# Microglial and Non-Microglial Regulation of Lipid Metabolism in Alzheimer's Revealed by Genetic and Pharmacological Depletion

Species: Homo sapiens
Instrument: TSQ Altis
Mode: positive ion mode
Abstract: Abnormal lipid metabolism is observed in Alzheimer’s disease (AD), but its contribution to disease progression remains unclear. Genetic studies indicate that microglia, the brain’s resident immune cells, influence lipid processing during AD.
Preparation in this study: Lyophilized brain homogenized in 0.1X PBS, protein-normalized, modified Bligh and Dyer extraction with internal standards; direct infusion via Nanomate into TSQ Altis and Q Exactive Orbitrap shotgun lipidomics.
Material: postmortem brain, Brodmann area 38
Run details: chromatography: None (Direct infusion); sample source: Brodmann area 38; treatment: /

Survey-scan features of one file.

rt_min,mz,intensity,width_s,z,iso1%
0.69,443.2,2.6e5,3,-,-
0.69,320.1,1.9e5,4,-,-
0.69,486.3,1.3e5,6,-,-
0.69,481.3,1.2e5,5,-,-
0.69,409.7,8.0e4,6,-,-
0.71,293.1,2.8e6,3,1,9
0.71,439.2,1.5e6,3,1,18
0.71,537.3,1.5e6,4,-,-
0.71,538.2,1.2e6,5,1,30
0.71,385.2,1.1e6,3,-,-
0.71,417.1,1.1e6,4,1,19
0.71,292.1,9.9e5,2,-,-
0.71,271.1,9.7e5,4,-,-
0.71,474.3,7.2e5,4,1,47
0.71,540.2,6.4e5,3,-,-
0.71,202.1,5.8e5,3,-,-
0.71,238.1,5.4e5,4,-,-
0.71,384.4,4.7e5,3,-,-
0.71,328.1,3.3e5,6,-,-
0.71,345.1,2.4e5,6,-,-
0.71,478.2,2.4e5,6,-,-
0.71,360.1,2.4e5,3,-,-
0.71,442.2,2.2e5,6,-,-
0.71,584.0,1.7e5,14,-,-
0.71,463.6,4.6e4,9,-,-
0.72,323.2,2.0e6,3,1,3
0.72,227.1,1.9e6,3,-,-
0.72,422.2,1.3e6,2,-,-
0.72,561.2,1.1e6,3,-,-
0.72,562.1,9.4e5,3,1,24
0.72,228.0,9.3e5,3,-,-
0.72,269.1,8.1e5,3,-,-
0.72,506.3,7.0e5,5,-,-
0.72,423.2,6.9e5,3,-,-
0.72,324.1,4.7e5,4,-,-
0.72,507.3,4.0e5,7,-,-
0.72,488.1,3.4e5,5,-,-
0.72,463.2,3.3e5,4,-,-
0.72,508.4,3.1e5,3,-,-
0.72,428.3,2.5e5,5,-,-
0.72,543.8,1.6e5,6,-,-
0.72,352.2,1.4e5,4,-,-
0.72,395.9,9.9e4,6,-,-
0.73,274.2,3.3e6,4,1,27
0.73,273.1,1.9e6,3,-,-
0.73,313.2,1.4e6,3,1,30
0.73,586.3,1.0e6,4,1,46
0.73,214.1,8.1e5,3,-,-
0.73,418.5,7.2e5,3,-,-
0.73,494.2,5.7e5,4,-,-
0.73,470.2,5.5e5,5,-,-
0.73,386.2,5.0e5,4,-,-
0.73,552.4,4.2e5,3,-,-
0.73,588.8,3.1e5,10,-,-
0.73,420.2,2.5e5,6,-,-
0.73,388.2,2.3e5,4,-,-
0.73,492.2,1.9e5,4,-,-
0.73,530.8,7.2e4,4,-,-
0.73,411.6,2.9e4,9,-,-
0.75,343.2,1.3e6,3,-,-
0.75,518.2,1.1e6,3,-,-
0.75,391.3,9.9e5,3,-,-
0.75,392.1,9.2e5,6,-,-
0.75,237.1,8.5e5,5,-,-
0.75,517.3,8.2e5,2,-,-
0.75,344.1,7.4e5,3,-,-
0.75,565.3,6.7e5,2,-,-
0.75,437.3,6.3e5,3,1,32
0.75,425.2,5.9e5,3,-,-
0.75,231.1,5.2e5,5,-,-
0.75,567.4,5.0e5,4,-,-
0.75,473.2,4.9e5,3,-,-
0.75,566.3,4.6e5,11,-,-
0.75,520.3,4.2e5,3,-,-
0.75,449.2,3.7e5,4,1,48
0.75,407.2,2.9e5,3,-,-
0.75,427.2,2.7e5,14,-,-
0.75,564.7,2.4e5,17,-,-
0.75,432.5,1.0e5,4,-,-
0.76,450.3,2.0e6,4,1,36
0.76,223.0,1.9e6,3,1,11
0.76,253.2,1.9e6,3,-,-
0.76,355.1,1.2e6,2,1,26
0.76,379.2,1.1e6,3,-,-
0.76,254.1,7.4e5,3,-,-
0.76,255.1,7.3e5,3,-,-
0.76,414.3,6.3e5,3,-,-
0.76,256.1,4.9e5,3,-,-
0.76,357.1,4.8e5,3,-,-
0.76,400.3,4.2e5,3,-,-
0.76,316.1,3.1e5,3,-,-
0.76,477.2,2.7e5,3,-,-
0.76,401.2,2.2e5,3,-,-
0.76,455.2,2.0e5,10,-,-
0.76,358.1,1.9e5,3,-,-
0.76,476.3,1.9e5,3,-,-
0.76,592.0,1.5e5,6,-,-
0.76,485.9,6.8e4,8,-,-
0.76,382.4,2.4e4,9,-,-
0.78,263.1,1.9e6,3,-,-
